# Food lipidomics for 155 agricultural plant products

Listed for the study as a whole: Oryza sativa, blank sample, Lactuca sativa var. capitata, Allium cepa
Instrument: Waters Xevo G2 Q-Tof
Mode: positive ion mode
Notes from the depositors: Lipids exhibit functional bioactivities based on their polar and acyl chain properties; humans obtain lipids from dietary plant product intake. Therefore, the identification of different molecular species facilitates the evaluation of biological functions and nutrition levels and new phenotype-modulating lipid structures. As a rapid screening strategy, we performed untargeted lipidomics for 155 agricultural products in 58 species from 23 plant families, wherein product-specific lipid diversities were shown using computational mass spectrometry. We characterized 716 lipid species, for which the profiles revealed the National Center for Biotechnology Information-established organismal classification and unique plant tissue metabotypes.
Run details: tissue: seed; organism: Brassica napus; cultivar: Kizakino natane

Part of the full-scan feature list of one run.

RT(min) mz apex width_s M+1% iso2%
8.93 1031.918 3.3e3 17 - -
8.96 862.783 2.2e4 10 63 17
9.00 905.754 6.2e3 16 46 -
9.00 419.323 2.2e3 17 - -
9.04 926.813 5.4e5 8 65 23
9.04 888.798 9.4e4 10 60 22
9.04 967.841 2.7e4 8 67 25
9.04 940.826 2.6e3 13 - -
9.04 1032.945 2.2e3 8 - -
9.04 1042.900 1.9e3 10 - -
9.07 824.767 5.0e3 10 69 -
9.07 419.315 4.1e3 14 26 -
9.10 914.814 4.3e4 10 66 22
9.10 678.617 8.8e3 8 37 -
9.10 391.286 6.0e3 21 - -
9.14 850.782 2.6e5 8 59 20
9.14 893.830 2.2e3 6 - -
9.17 876.799 2.8e6 9 59 18
9.17 917.825 7.5e4 9 65 22
9.17 877.123 1.8e4 9 - -
9.17 992.879 4.7e3 12 - -
9.24 902.816 5.3e6 10 73 23
9.24 903.182 1.4e5 6 84 65
9.24 903.700 8.3e4 8 81 -
9.24 906.164 4.7e4 6 - -
9.24 905.419 3.8e4 6 - -
9.24 904.428 3.0e4 8 - -
9.24 906.405 2.4e4 6 - -
9.24 903.473 1.9e4 6 - -
9.24 903.388 1.6e4 6 - -
9.24 906.655 1.3e4 8 - -
9.24 603.533 7.0e3 10 - -
9.24 902.453 5.6e3 10 - -
9.24 885.787 5.3e3 14 - -
9.24 904.052 4.4e3 8 - -
9.27 943.842 1.2e5 12 67 22
9.27 903.957 5.8e4 14 - -
9.27 993.686 5.9e3 14 57 -
9.27 1019.901 4.5e3 12 29 -
9.27 902.263 2.2e3 10 - -
